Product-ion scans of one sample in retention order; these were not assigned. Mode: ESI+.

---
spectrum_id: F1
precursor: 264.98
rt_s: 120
mass: [256.018, 248.008, 247.050, 246.187, 237.160, 229.189, 223.994, 223.145, 219.038, 205.244, 204.215, 190.099, 184.917, 122.973]
ab: [8, 8, 100, 42, 16, 21, 8, 8, 29, 10, 15, 8, 9, 7]

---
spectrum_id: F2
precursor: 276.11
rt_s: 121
mass: [258.860, 258.035, 257.252, 247.979, 244.128, 234.862, 234.270, 232.174, 229.982, 220.175, 218.043, 215.973, 212.117, 196.062]
ab: [14, 100, 4, 8, 6, 11, 8, 7, 11, 9, 7, 12, 4, 18]

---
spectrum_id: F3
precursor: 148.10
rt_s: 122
mass: [139.128, 138.083, 131.039, 129.893, 119.932, 118.933, 115.006, 111.973, 103.931, 103.083, 101.996, 95.077, 87.893, 86.979]
ab: [22, 3, 25, 100, 22, 5, 3, 3, 17, 3, 24, 5, 4, 4]

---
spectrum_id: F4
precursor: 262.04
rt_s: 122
mass: [253.133, 245.077, 244.064, 243.075, 231.059, 226.061, 220.781, 220.018, 219.162, 218.126, 216.058, 215.056, 205.044, 201.168]
ab: [17, 26, 100, 51, 11, 11, 23, 26, 11, 26, 14, 8, 8, 14]

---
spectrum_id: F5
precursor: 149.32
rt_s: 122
mass: [140.148, 132.002, 130.973, 128.940, 122.009, 121.053, 117.007, 107.923, 107.044, 105.939, 104.985, 102.938, 88.964, 73.016]
ab: [18, 30, 100, 17, 9, 18, 4, 12, 13, 18, 20, 7, 7, 4]

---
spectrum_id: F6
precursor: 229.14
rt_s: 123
mass: [220.248, 211.977, 211.011, 200.961, 196.851, 192.992, 187.928, 185.044, 183.079, 154.807, 151.035, 146.982, 142.168, 128.937]
ab: [4, 8, 100, 13, 3, 4, 3, 3, 10, 3, 4, 23, 7, 17]

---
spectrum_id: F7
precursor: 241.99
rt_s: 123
mass: [233.159, 225.118, 224.082, 223.147, 219.171, 214.142, 213.113, 210.130, 205.239, 200.842, 197.115, 196.065, 195.095, 182.129]
ab: [8, 8, 100, 49, 8, 9, 8, 9, 10, 11, 10, 22, 10, 11]

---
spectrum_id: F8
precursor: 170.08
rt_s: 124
mass: [160.926, 152.977, 151.998, 143.044, 142.053, 127.960, 125.975, 123.997, 111.954, 111.016, 109.860, 109.032, 97.938, 88.024]
ab: [6, 21, 100, 4, 9, 74, 15, 17, 5, 18, 17, 4, 6, 4]

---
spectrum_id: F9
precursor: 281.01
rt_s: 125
mass: [271.868, 263.987, 263.021, 262.101, 253.192, 252.153, 245.282, 236.137, 235.084, 234.135, 221.136, 220.142, 207.167, 202.114]
ab: [18, 25, 100, 73, 13, 9, 8, 14, 28, 14, 16, 14, 8, 7]

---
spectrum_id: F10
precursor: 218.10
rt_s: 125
mass: [201.145, 200.053, 190.244, 186.155, 176.900, 176.037, 173.974, 171.897, 167.932, 157.956, 154.989, 140.066, 138.057, 125.973]
ab: [10, 100, 22, 37, 27, 15, 8, 6, 72, 8, 6, 6, 12, 27]

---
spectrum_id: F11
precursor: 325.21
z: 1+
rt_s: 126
mass: [315.974, 308.061, 307.088, 295.172, 289.004, 281.135, 279.967, 279.176, 269.066, 268.157, 267.014, 265.206, 263.215, 251.018]
ab: [8, 15, 57, 5, 7, 9, 6, 10, 100, 30, 4, 6, 4, 4]

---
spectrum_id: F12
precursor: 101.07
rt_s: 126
mass: [73.980, 72.996, 72.042, 58.920, 56.948]
ab: [27, 24, 4, 100, 14]

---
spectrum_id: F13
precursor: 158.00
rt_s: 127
mass: [140.020, 116.908, 116.023, 106.867, 101.921, 87.988]
ab: [10, 100, 3, 24, 13, 3]

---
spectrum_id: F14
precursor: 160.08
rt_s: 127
mass: [143.016, 141.964, 131.898, 127.985, 118.866, 117.946, 114.982, 113.991, 100.057, 98.049, 90.008, 75.107, 58.924]
ab: [13, 100, 14, 6, 5, 27, 3, 6, 14, 2, 2, 2, 5]

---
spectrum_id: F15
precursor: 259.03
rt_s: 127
mass: [249.861, 241.970, 241.017, 240.015, 230.961, 227.216, 223.177, 215.190, 213.150, 212.210, 200.087, 199.003, 198.106, 197.048]
ab: [28, 10, 100, 63, 23, 10, 9, 15, 17, 12, 11, 17, 11, 12]

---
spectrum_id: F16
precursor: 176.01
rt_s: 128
mass: [166.917, 159.002, 158.024, 156.997, 153.104, 148.000, 144.089, 140.144, 139.014, 135.031, 131.890, 129.842, 99.998, 87.904]
ab: [11, 4, 100, 34, 2, 7, 4, 6, 4, 3, 3, 6, 3, 3]

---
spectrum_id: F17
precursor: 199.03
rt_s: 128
mass: [181.022, 163.042, 157.986, 153.030, 138.986, 121.008, 110.956, 106.955, 96.984, 94.929, 92.884, 82.888, 80.883, 68.948]
ab: [83, 34, 100, 20, 75, 35, 22, 36, 56, 29, 30, 60, 30, 23]

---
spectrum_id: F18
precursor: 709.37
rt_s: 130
mass: [700.192, 692.067, 691.162, 686.830, 673.295, 665.124, 657.317, 630.145, 623.153, 616.031, 579.297, 521.489, 376.249, 352.311]
ab: [36, 39, 100, 11, 19, 10, 9, 9, 9, 9, 8, 10, 8, 10]

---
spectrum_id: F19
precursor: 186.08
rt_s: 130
mass: [177.045, 169.096, 167.956, 162.995, 155.889, 149.961, 144.819, 144.028, 141.978, 140.122, 137.951, 127.044, 125.911, 98.873]
ab: [11, 15, 100, 5, 11, 9, 6, 20, 10, 11, 6, 5, 30, 5]

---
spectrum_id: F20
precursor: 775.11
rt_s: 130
mass: [757.069, 756.491, 753.470, 743.948, 739.478, 738.959, 731.109, 717.521, 712.750, 710.501, 666.182, 614.153, 581.207, 564.300]
ab: [100, 41, 21, 14, 18, 12, 26, 14, 12, 14, 30, 12, 15, 16]

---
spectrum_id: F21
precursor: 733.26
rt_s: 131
mass: [724.262, 723.618, 716.030, 715.056, 702.870, 698.313, 697.170, 692.133, 689.321, 687.261, 686.630, 682.253, 643.033, 501.435]
ab: [10, 11, 24, 100, 12, 11, 16, 12, 12, 10, 12, 10, 11, 12]

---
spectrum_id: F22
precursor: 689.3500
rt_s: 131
mass: [672.958, 671.887, 671.083, 657.383, 654.095, 653.101, 645.101, 644.006, 636.155, 635.324, 577.188, 572.931, 530.256, 408.120]
ab: [11, 24, 100, 16, 10, 11, 22, 27, 11, 9, 12, 12, 11, 10]

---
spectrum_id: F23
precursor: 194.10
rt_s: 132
mass: [185.037, 176.999, 175.941, 166.033, 162.981, 159.186, 152.925, 152.059, 150.974, 150.131, 148.159, 137.961, 136.917, 136.075]
ab: [16, 40, 100, 20, 17, 11, 85, 16, 10, 13, 17, 19, 16, 10]

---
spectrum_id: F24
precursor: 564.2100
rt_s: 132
mass: [555.895, 555.098, 554.015, 547.161, 546.187, 545.186, 532.854, 528.221, 521.165, 520.064, 519.163, 504.998, 503.243, 502.232]
ab: [17, 9, 9, 31, 100, 24, 10, 15, 9, 25, 9, 9, 8, 11]

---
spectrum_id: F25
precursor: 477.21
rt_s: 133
mass: [467.477, 460.186, 459.160, 458.235, 433.210, 432.140, 411.120, 393.178, 375.157, 357.015, 339.068, 313.002, 287.148, 231.124]
ab: [5, 18, 100, 11, 7, 5, 4, 12, 4, 4, 9, 5, 5, 4]

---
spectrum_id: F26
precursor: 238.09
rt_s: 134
mass: [238.093, 228.896, 220.979, 219.951, 210.068, 202.045, 194.104, 192.022, 187.133, 178.020, 176.018]
ab: [29, 5, 4, 100, 5, 4, 7, 11, 4, 4, 3]

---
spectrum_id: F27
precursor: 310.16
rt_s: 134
mass: [293.141, 292.090, 291.210, 282.086, 275.065, 274.027, 266.080, 265.064, 264.109, 251.042, 250.150, 248.098, 246.179, 236.063]
ab: [23, 100, 5, 6, 4, 15, 17, 7, 15, 6, 20, 10, 5, 6]

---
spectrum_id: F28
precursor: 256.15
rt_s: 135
mass: [246.822, 239.056, 238.052, 237.189, 228.142, 221.080, 220.119, 212.107, 210.121, 197.019, 196.108, 195.094, 194.175, 142.034]
ab: [16, 15, 100, 15, 6, 4, 13, 7, 14, 10, 25, 4, 4, 27]

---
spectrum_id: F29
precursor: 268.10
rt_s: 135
mass: [259.174, 250.972, 250.120, 249.113, 232.078, 226.140, 224.064, 223.071, 222.121, 209.054, 208.070, 206.993, 206.043, 135.978]
ab: [4, 12, 88, 7, 8, 4, 8, 4, 13, 3, 9, 3, 5, 100]

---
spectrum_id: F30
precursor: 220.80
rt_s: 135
mass: [212.068, 204.148, 203.036, 202.083, 193.173, 192.058, 190.148, 184.191, 179.037, 177.975, 177.149, 176.011, 174.989, 159.969]
ab: [21, 14, 100, 83, 16, 13, 9, 12, 13, 15, 17, 16, 38, 12]

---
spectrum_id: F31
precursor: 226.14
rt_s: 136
mass: [217.102, 209.038, 208.101, 197.983, 195.820, 194.037, 190.095, 183.981, 181.981, 181.075, 179.978, 166.042, 162.012, 148.053]
ab: [12, 20, 100, 7, 4, 6, 9, 6, 8, 5, 14, 24, 5, 6]

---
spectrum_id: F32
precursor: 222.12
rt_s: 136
mass: [213.098, 205.017, 204.098, 177.979, 175.988, 163.984, 162.035, 160.035, 156.992, 156.085, 146.009, 131.974, 113.994, 99.962]
ab: [11, 15, 100, 29, 14, 32, 19, 33, 22, 67, 67, 43, 31, 18]

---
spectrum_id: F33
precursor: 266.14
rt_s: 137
mass: [249.034, 248.126, 238.142, 235.995, 230.092, 222.042, 221.104, 220.079, 205.993, 204.160, 193.022, 192.009, 188.072, 180.157]
ab: [20, 100, 7, 5, 18, 17, 7, 20, 20, 7, 6, 6, 6, 6]

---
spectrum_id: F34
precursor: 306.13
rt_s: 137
mass: [296.990, 289.097, 288.055, 287.120, 278.106, 271.075, 270.112, 262.097, 261.120, 260.108, 247.087, 246.065, 244.137, 242.065]
ab: [9, 35, 100, 22, 8, 7, 9, 26, 8, 22, 7, 13, 12, 7]

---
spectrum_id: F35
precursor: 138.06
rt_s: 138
mass: [120.947, 120.062, 115.999, 111.059, 109.930, 101.960, 96.906, 95.874, 94.948, 93.949, 92.974, 81.905, 71.996, 69.899]
ab: [20, 100, 5, 15, 48, 6, 16, 67, 5, 10, 4, 10, 3, 3]

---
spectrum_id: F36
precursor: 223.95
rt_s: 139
mass: [206.965, 205.991, 205.078, 196.034, 195.034, 181.076, 180.120, 179.064, 178.092, 177.002, 164.927, 164.004, 163.015, 160.961]
ab: [11, 84, 100, 15, 19, 18, 18, 26, 22, 18, 13, 14, 15, 14]

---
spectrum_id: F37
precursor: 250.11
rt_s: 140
mass: [241.134, 233.068, 232.059, 231.142, 222.037, 218.050, 213.945, 207.105, 206.087, 204.968, 204.083, 190.089, 188.084, 174.069]
ab: [7, 13, 100, 5, 6, 5, 8, 5, 17, 7, 17, 10, 10, 13]

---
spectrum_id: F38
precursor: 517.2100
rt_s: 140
mass: [508.496, 500.114, 499.146, 481.953, 480.836, 473.081, 472.262, 458.242, 455.218, 454.073, 442.913, 433.233, 397.133, 367.165]
ab: [6, 29, 100, 6, 10, 16, 4, 5, 5, 5, 4, 7, 5, 5]

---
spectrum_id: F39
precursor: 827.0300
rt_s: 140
mass: [810.148, 809.196, 808.300, 799.253, 795.979, 791.211, 786.959, 783.007, 782.019, 765.235, 764.138, 703.915, 680.161, 611.104]
ab: [11, 100, 77, 10, 8, 11, 11, 14, 11, 29, 13, 10, 10, 8]

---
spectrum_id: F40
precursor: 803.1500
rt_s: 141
mass: [786.177, 785.017, 780.716, 780.135, 772.360, 767.320, 766.583, 759.269, 743.615, 740.992, 687.152, 628.943, 598.270, 578.214]
ab: [8, 100, 12, 9, 11, 12, 10, 10, 7, 11, 7, 8, 8, 11]

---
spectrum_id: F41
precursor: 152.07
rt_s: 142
mass: [143.117, 135.007, 133.984, 124.965, 123.929, 123.094, 111.932, 110.890, 109.877, 109.029, 106.941, 106.044, 96.004]
ab: [11, 14, 55, 12, 28, 2, 4, 15, 100, 11, 4, 4, 4]

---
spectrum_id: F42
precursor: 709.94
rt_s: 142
mass: [701.175, 700.201, 693.190, 692.157, 691.201, 678.501, 674.200, 673.041, 666.279, 665.046, 651.305, 648.249, 629.237, 578.953]
ab: [10, 13, 30, 100, 59, 10, 14, 16, 11, 27, 9, 10, 10, 11]

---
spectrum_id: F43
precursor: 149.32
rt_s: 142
mass: [139.986, 135.163, 132.033, 130.910, 127.845, 121.942, 121.017, 107.912, 107.076, 106.007, 105.088, 86.900, 80.875, 69.071]
ab: [19, 7, 22, 100, 9, 8, 54, 13, 16, 9, 12, 6, 6, 6]

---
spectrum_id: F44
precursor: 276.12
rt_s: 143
mass: [259.132, 258.096, 257.202, 248.063, 239.990, 234.148, 232.065, 231.036, 230.031, 217.095, 216.163, 214.144, 202.038, 200.097]
ab: [21, 100, 8, 11, 15, 8, 33, 10, 19, 6, 21, 6, 9, 7]

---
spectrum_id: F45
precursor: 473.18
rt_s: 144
mass: [463.985, 456.111, 455.188, 454.217, 437.082, 430.168, 429.092, 428.048, 427.073, 426.051, 419.040, 413.181, 412.183, 411.069]
ab: [8, 26, 100, 37, 15, 4, 25, 15, 7, 6, 5, 6, 9, 6]

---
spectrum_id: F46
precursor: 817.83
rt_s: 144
mass: [800.739, 799.948, 799.116, 782.277, 781.123, 773.333, 737.140, 668.597, 628.126, 621.137, 602.114, 593.295, 528.303, 405.113]
ab: [24, 47, 100, 14, 29, 18, 11, 9, 12, 21, 9, 9, 10, 11]

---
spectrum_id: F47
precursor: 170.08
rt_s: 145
mass: [161.006, 152.940, 151.960, 141.969, 138.060, 128.008, 125.958, 125.044, 124.022, 111.974, 110.972, 108.852, 97.954, 93.876]
ab: [7, 9, 100, 10, 4, 37, 3, 3, 8, 4, 4, 3, 3, 7]

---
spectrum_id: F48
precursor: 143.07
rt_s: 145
mass: [126.059, 124.928, 114.968, 110.920, 106.958, 101.862, 100.917, 99.017, 96.947, 87.027, 83.010, 72.953, 70.924, 68.979]
ab: [3, 86, 18, 100, 3, 19, 18, 5, 23, 10, 12, 5, 7, 3]

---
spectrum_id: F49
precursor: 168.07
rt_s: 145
mass: [150.908, 149.991, 139.980, 136.079, 126.951, 125.895, 123.892, 121.937, 111.901, 109.927, 108.946, 107.996, 97.942, 94.989]
ab: [7, 65, 11, 2, 2, 100, 5, 4, 4, 3, 3, 5, 2, 3]

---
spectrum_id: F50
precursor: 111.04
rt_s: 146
mass: [98.137, 94.006, 93.118, 89.864, 84.022, 82.922, 69.960, 69.021, 66.961, 54.977]
ab: [15, 27, 2, 100, 49, 93, 12, 11, 4, 8]

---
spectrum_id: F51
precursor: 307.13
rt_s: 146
mass: [290.087, 289.145, 288.124, 277.118, 271.038, 264.159, 263.114, 262.092, 261.095, 260.068, 248.141, 247.083, 245.086, 177.047]
ab: [27, 100, 34, 10, 14, 8, 22, 10, 16, 7, 7, 14, 13, 10]

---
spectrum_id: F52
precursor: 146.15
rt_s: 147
mass: [128.015, 99.942, 85.936, 73.951, 72.901, 54.901]
ab: [81, 4, 100, 12, 3, 2]

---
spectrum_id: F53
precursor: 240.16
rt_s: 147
mass: [223.032, 222.035, 208.071, 204.054, 196.122, 195.066, 194.089, 182.082, 180.987, 180.090, 178.101, 176.050, 166.021, 149.991]
ab: [13, 100, 5, 7, 7, 5, 11, 6, 18, 13, 6, 5, 13, 31]

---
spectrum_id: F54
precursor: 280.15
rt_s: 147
mass: [263.016, 262.090, 252.139, 244.121, 237.156, 236.139, 235.077, 234.118, 221.037, 220.084, 218.102, 205.980, 194.056, 192.072]
ab: [21, 100, 10, 9, 5, 30, 5, 24, 10, 22, 14, 6, 9, 6]

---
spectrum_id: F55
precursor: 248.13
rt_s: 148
mass: [239.124, 230.985, 230.049, 220.069, 212.075, 206.047, 205.014, 204.123, 203.045, 202.120, 190.077, 189.009, 188.046, 175.995]
ab: [7, 22, 100, 56, 9, 16, 7, 16, 16, 25, 7, 8, 11, 8]

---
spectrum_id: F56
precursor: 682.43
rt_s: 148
mass: [672.690, 665.131, 664.025, 646.295, 638.681, 638.005, 636.385, 622.342, 621.269, 620.328, 619.217, 595.182, 593.246, 312.085]
ab: [14, 33, 100, 12, 6, 12, 4, 5, 6, 13, 4, 8, 5, 4]

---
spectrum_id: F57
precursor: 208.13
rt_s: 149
mass: [199.134, 190.993, 190.068, 179.978, 177.039, 172.136, 166.924, 165.895, 165.031, 163.964, 161.942, 150.059, 148.009, 124.117]
ab: [5, 16, 100, 20, 5, 7, 12, 18, 5, 25, 16, 5, 11, 5]

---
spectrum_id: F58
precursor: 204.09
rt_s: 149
mass: [204.089, 187.039, 186.039, 176.017, 174.146, 172.108, 168.023, 161.960, 160.016, 158.049, 147.994, 145.153, 125.964, 122.072]
ab: [90, 12, 100, 59, 21, 23, 20, 48, 8, 11, 9, 9, 30, 10]

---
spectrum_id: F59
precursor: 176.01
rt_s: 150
mass: [161.032, 159.126, 158.001, 157.026, 147.931, 147.095, 144.032, 133.901, 132.907, 131.920, 129.876, 107.960, 105.901, 101.961]
ab: [9, 25, 100, 14, 92, 10, 14, 40, 19, 14, 20, 13, 7, 21]

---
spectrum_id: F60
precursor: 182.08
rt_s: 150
mass: [172.798, 165.011, 163.996, 154.166, 149.964, 140.840, 139.950, 138.005, 135.965, 126.065, 124.065, 123.007, 122.039, 112.004]
ab: [12, 24, 100, 23, 26, 5, 46, 13, 20, 10, 9, 6, 9, 8]

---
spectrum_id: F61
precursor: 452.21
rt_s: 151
mass: [443.520, 435.139, 434.520, 434.002, 433.038, 417.082, 416.276, 409.138, 408.183, 407.128, 406.133, 393.045, 392.187, 390.157]
ab: [5, 39, 9, 100, 8, 10, 20, 4, 23, 11, 15, 5, 5, 12]

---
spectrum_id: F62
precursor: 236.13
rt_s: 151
mass: [227.027, 219.029, 218.098, 208.052, 205.983, 200.110, 194.010, 191.942, 191.075, 190.009, 178.035, 176.013, 162.998, 150.060]
ab: [5, 9, 100, 10, 6, 6, 5, 13, 5, 17, 5, 22, 7, 6]

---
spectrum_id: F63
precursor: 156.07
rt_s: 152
mass: [146.935, 139.005, 137.930, 127.999, 127.067, 124.025, 113.949, 113.000, 111.931, 110.942, 110.062, 98.136, 96.949, 95.946]
ab: [6, 12, 93, 37, 4, 12, 100, 5, 5, 6, 16, 4, 5, 8]

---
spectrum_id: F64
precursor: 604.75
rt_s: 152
mass: [595.617, 594.984, 588.137, 587.110, 586.199, 578.242, 569.055, 568.139, 561.151, 560.113, 559.116, 558.223, 542.173, 510.213]
ab: [9, 5, 10, 90, 100, 5, 19, 11, 18, 26, 11, 6, 8, 5]

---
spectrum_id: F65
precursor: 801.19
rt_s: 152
mass: [784.868, 784.245, 783.368, 782.836, 781.640, 765.287, 756.968, 755.134, 736.936, 696.163, 571.505, 539.317, 501.020, 401.346]
ab: [11, 19, 40, 100, 10, 14, 29, 12, 10, 14, 8, 9, 8, 9]

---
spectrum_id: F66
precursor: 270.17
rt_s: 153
mass: [261.035, 253.059, 252.067, 242.087, 234.086, 226.111, 224.039, 212.135, 211.064, 210.089, 208.104, 206.040, 196.154, 156.016]
ab: [3, 8, 100, 4, 14, 8, 14, 4, 3, 29, 4, 4, 3, 13]

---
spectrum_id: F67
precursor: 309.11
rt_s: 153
mass: [309.114, 292.126, 291.079, 290.180, 273.076, 265.151, 264.034, 263.101, 262.120, 250.226, 249.084, 248.061, 247.154, 124.011]
ab: [21, 21, 100, 45, 7, 17, 11, 12, 7, 7, 6, 8, 8, 7]

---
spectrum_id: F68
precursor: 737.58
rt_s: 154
mass: [725.173, 720.158, 719.113, 706.949, 702.307, 701.356, 694.070, 693.225, 691.391, 676.068, 630.418, 605.027, 542.805, 520.166]
ab: [9, 83, 100, 11, 7, 14, 16, 13, 7, 7, 7, 8, 7, 7]

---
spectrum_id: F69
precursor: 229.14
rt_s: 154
mass: [220.250, 211.947, 211.080, 201.084, 198.959, 193.127, 185.032, 183.007, 170.110, 169.162, 168.129, 155.057, 147.011, 129.001]
ab: [7, 14, 100, 11, 5, 9, 8, 9, 10, 14, 6, 5, 12, 11]

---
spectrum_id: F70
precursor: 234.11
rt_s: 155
mass: [224.832, 218.932, 216.981, 216.075, 206.112, 198.041, 191.976, 191.124, 190.010, 189.135, 188.080, 175.041, 174.066, 162.160]
ab: [8, 4, 15, 100, 15, 10, 13, 7, 15, 4, 18, 4, 18, 5]

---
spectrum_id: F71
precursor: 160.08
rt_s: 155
mass: [142.982, 142.036, 131.954, 128.075, 119.074, 117.860, 117.020, 115.005, 102.035, 99.935, 97.899, 97.020, 96.031, 73.936]
ab: [27, 100, 26, 42, 26, 19, 10, 6, 8, 17, 14, 13, 30, 7]

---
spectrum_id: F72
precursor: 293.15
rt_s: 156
mass: [276.014, 275.129, 274.117, 265.072, 257.147, 249.184, 248.120, 247.103, 234.050, 233.034, 232.136, 231.212, 206.105, 175.973]
ab: [34, 100, 15, 12, 8, 19, 8, 19, 9, 11, 7, 7, 8, 15]

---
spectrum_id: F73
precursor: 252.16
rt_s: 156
mass: [235.035, 234.132, 224.135, 216.035, 210.055, 208.059, 207.090, 206.063, 194.092, 193.107, 192.088, 180.011, 176.080, 166.010]
ab: [21, 100, 12, 10, 8, 24, 6, 18, 19, 7, 44, 23, 7, 14]

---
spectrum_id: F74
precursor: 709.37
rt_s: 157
mass: [692.112, 691.159, 673.103, 665.171, 663.955, 663.156, 647.103, 629.246, 626.850, 619.205, 577.164, 550.570, 548.726, 505.222]
ab: [32, 100, 17, 33, 6, 6, 5, 12, 7, 5, 5, 6, 5, 5]

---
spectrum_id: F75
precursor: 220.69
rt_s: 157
mass: [211.023, 203.962, 203.043, 202.003, 193.054, 192.029, 179.012, 178.095, 177.003, 176.041, 175.062, 174.053, 161.985, 161.024]
ab: [11, 17, 100, 86, 13, 31, 12, 19, 20, 23, 38, 18, 13, 14]

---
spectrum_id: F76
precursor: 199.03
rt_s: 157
mass: [182.131, 180.988, 171.059, 157.932, 153.060, 137.109, 125.032, 120.993, 107.026, 96.880, 94.922, 83.007, 80.903, 68.968]
ab: [25, 100, 18, 43, 16, 30, 22, 19, 22, 28, 16, 39, 19, 18]

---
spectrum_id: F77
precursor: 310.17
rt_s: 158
mass: [293.112, 292.067, 291.091, 279.182, 274.078, 267.084, 266.148, 265.159, 264.113, 251.003, 250.056, 248.000, 236.043, 222.126]
ab: [22, 100, 10, 4, 15, 5, 18, 10, 16, 7, 15, 9, 6, 7]

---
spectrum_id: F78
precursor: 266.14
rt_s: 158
mass: [248.977, 248.087, 238.071, 230.077, 224.049, 222.050, 221.124, 220.057, 208.005, 206.032, 204.096, 194.142, 191.999, 180.061]
ab: [16, 100, 5, 8, 9, 14, 6, 20, 5, 22, 7, 6, 6, 6]

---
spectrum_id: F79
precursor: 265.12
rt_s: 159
mass: [255.995, 248.087, 247.041, 237.178, 235.088, 228.990, 221.078, 220.136, 219.157, 205.970, 205.103, 203.092, 179.038, 121.973]
ab: [5, 23, 100, 7, 4, 6, 15, 6, 22, 7, 15, 5, 10, 5]

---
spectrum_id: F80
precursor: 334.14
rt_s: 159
mass: [325.668, 324.742, 317.030, 316.056, 306.292, 299.045, 298.043, 290.150, 289.086, 288.135, 275.048, 274.052, 272.139, 244.053]
ab: [5, 5, 25, 100, 11, 6, 10, 18, 17, 15, 5, 11, 9, 6]

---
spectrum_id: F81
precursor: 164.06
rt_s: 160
mass: [154.966, 146.915, 145.997, 135.998, 121.839, 112.930, 104.922]
ab: [3, 12, 15, 7, 100, 2, 7]

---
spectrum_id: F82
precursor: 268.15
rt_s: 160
mass: [258.827, 251.082, 250.058, 240.200, 232.065, 226.008, 224.140, 222.076, 209.160, 208.049, 206.065, 204.051, 194.182, 152.000]
ab: [5, 15, 100, 4, 10, 5, 11, 19, 4, 24, 6, 7, 7, 5]

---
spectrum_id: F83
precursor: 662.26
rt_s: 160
mass: [653.165, 652.610, 645.141, 644.103, 635.270, 634.348, 627.130, 623.386, 619.164, 618.294, 616.560, 609.106, 600.257, 585.437]
ab: [7, 6, 25, 100, 5, 6, 9, 7, 10, 23, 10, 9, 10, 5]

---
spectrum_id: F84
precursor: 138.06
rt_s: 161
mass: [129.023, 121.000, 119.958, 111.136, 109.997, 106.077, 103.863, 96.911, 95.932, 95.001, 93.898, 92.958, 83.085, 82.112]
ab: [6, 16, 39, 9, 41, 3, 5, 14, 100, 3, 2, 2, 2, 8]

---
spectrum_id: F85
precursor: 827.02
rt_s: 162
mass: [810.428, 809.116, 808.414, 807.904, 791.246, 783.047, 782.221, 775.701, 767.327, 764.279, 747.015, 624.741, 576.200, 432.430]
ab: [11, 100, 29, 30, 14, 12, 11, 15, 16, 16, 17, 12, 11, 11]

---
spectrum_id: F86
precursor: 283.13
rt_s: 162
mass: [265.997, 265.079, 264.128, 255.114, 247.099, 246.129, 239.121, 238.183, 237.085, 236.063, 223.076, 222.013, 221.173, 219.058]
ab: [15, 100, 16, 8, 13, 4, 9, 5, 17, 5, 8, 4, 7, 7]

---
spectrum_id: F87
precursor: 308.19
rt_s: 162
mass: [291.091, 290.068, 280.129, 272.036, 265.123, 264.037, 263.129, 262.035, 250.165, 249.180, 248.088, 247.206, 246.116, 244.161]
ab: [51, 100, 8, 9, 7, 19, 9, 18, 6, 10, 12, 11, 12, 6]

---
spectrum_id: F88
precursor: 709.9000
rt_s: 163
mass: [693.175, 692.178, 691.115, 687.139, 674.232, 673.055, 666.077, 665.129, 655.873, 648.276, 630.024, 629.334, 566.264, 510.698]
ab: [10, 54, 100, 12, 31, 20, 16, 28, 7, 12, 10, 13, 7, 8]

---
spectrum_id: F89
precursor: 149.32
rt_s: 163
mass: [132.955, 131.954, 130.840, 128.871, 126.032, 122.077, 120.876, 120.121, 109.100, 107.904, 107.023, 105.956, 102.900, 87.030]
ab: [6, 57, 94, 9, 23, 28, 100, 6, 12, 27, 22, 27, 8, 12]

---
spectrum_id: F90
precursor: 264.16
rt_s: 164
mass: [247.083, 246.056, 236.159, 229.151, 228.215, 220.070, 218.118, 206.052, 205.055, 204.075, 202.071, 190.179, 178.095, 174.068]
ab: [22, 100, 10, 5, 8, 27, 18, 5, 6, 12, 9, 5, 5, 8]

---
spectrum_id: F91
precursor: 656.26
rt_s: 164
mass: [639.112, 638.452, 637.943, 634.349, 621.143, 619.995, 615.049, 613.188, 612.179, 602.877, 594.105, 576.316, 556.304, 464.284]
ab: [18, 56, 100, 9, 23, 13, 7, 10, 18, 12, 11, 11, 7, 8]

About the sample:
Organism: Ircinia campana
Acquired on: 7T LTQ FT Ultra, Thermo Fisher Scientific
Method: reverse phase LC, positive ESI, FT-ICR
Treatment: exhalent seawater
Setting: near-shore hard bottom reef
Material: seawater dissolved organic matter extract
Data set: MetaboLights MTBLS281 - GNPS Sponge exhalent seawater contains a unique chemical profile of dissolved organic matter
